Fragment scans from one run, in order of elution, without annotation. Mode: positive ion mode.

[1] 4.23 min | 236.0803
89.061:49 117.096:28 156.072:34 185.013:31 185.056:49 186.023:35 199.105:30 201.144:35 219.166:39 236.081:100

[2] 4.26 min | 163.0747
103.054:31 105.033:61 119.045:32 126.988:9 163.078:100

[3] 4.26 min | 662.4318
173.121:27 179.075:27 213.157:24 274.099:25 294.870:29 299.211:25 325.213:25 334.168:27 347.145:25 662.433:100

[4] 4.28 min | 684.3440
155.076:61 173.081:77 217.105:85 339.210:35 353.229:84 366.148:37 433.202:65 649.302:41 650.307:55 684.342:100

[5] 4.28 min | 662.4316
98.038:28 103.079:29 140.071:43 145.051:45 178.163:33 193.147:46 297.070:32 349.892:35 429.273:33 662.432:100

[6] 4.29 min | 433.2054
133.063:56 155.070:49 167.113:69 173.079:47 278.139:42 396.260:52 403.237:58 417.155:47 431.223:50 433.200:100

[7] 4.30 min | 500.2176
123.085:28 174.093:22 211.130:21 268.070:20 309.141:21 341.204:29 353.232:29 387.154:20 479.899:20 500.220:100

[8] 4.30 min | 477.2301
101.064:42 102.070:38 107.087:44 133.065:35 133.104:39 173.078:38 252.093:45 327.156:38 434.213:35 477.233:100

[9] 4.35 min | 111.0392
88.025:23 91.028:52 96.008:53 99.014:100 100.016:54 100.034:53

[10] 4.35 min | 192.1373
110.105:11 119.050:16 120.001:6 149.961:9 161.073:11 165.151:13 168.024:11 172.953:8 172.977:14 192.136:100

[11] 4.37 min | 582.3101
94.036:39 155.071:85 173.085:38 245.132:35 269.050:33 462.034:30 520.886:41 565.287:75 579.349:52 582.309:100

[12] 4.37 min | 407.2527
97.040:42 139.049:100 219.195:56 240.183:38 343.245:43 367.103:35 369.751:44 381.941:39 387.282:34 407.252:81

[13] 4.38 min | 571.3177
181.078:57 189.091:57 279.204:100 325.227:60 372.236:83 407.239:66 428.716:76 437.121:68 469.008:67 558.318:79

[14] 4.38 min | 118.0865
107.614:7 118.086:100

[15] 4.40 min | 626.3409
155.071:63 173.083:45 220.129:47 252.122:52 322.087:47 343.142:46 350.241:47 389.178:68 609.309:91 626.341:100

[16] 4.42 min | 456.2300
153.089:46 239.137:100 269.063:46 278.119:48 288.214:67 303.134:61 352.276:50 416.145:50 439.210:60 456.228:73

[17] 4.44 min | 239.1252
133.092:45 136.079:12 163.089:44 196.129:24 221.157:36 239.122:100

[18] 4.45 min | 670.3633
155.069:41 173.080:47 305.155:24 345.156:20 433.199:23 434.215:18 459.216:21 477.236:28 653.333:38 670.364:100

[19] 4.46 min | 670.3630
155.071:25 173.083:21 217.105:18 218.113:12 261.129:17 389.180:26 434.215:13 565.300:17 653.341:16 670.363:100

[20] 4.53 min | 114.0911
96.077:16 114.091:100

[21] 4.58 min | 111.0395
74.975:95 79.017:35 99.014:100

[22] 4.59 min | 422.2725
125.099:100 129.055:66 133.083:94 205.011:64 272.062:88 290.205:86 304.138:86 349.208:69 369.218:71 420.230:65

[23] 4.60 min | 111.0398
88.025:100 97.030:49 100.034:48 111.043:43

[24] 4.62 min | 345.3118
141.087:35 147.117:39 151.115:42 160.154:53 172.131:39 189.111:44 203.097:34 240.233:100 302.937:35 320.117:44

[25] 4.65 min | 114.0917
79.059:5 114.091:100

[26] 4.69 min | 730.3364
201.068:48 222.089:54 261.140:61 301.071:52 391.156:54 415.196:49 494.315:49 711.432:60 713.308:100 715.323:51

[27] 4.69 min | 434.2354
145.082:28 173.081:30 183.101:32 193.158:30 305.061:28 343.216:37 417.210:100 418.223:56 418.293:31 434.236:30

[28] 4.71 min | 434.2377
111.050:10 155.073:20 173.080:13 183.101:12 217.107:17 245.145:13 345.162:10 378.704:9 417.211:100 418.211:12

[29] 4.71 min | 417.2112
111.044:47 125.098:60 155.067:91 255.196:46 285.057:47 345.270:48 346.150:43 362.202:43 399.227:60 417.213:100

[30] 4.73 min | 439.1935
121.103:44 173.110:40 286.075:44 299.005:35 310.194:31 349.130:48 389.104:40 395.004:35 399.251:31 439.190:100

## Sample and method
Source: Homo sapiens
Acquired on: maXis
Method: C18 positive ESI, maXis Q-TOF
Clinical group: healthy
Material: skin swab, Arm
Time: week 6.5
Treatment: common beauty products applied
Data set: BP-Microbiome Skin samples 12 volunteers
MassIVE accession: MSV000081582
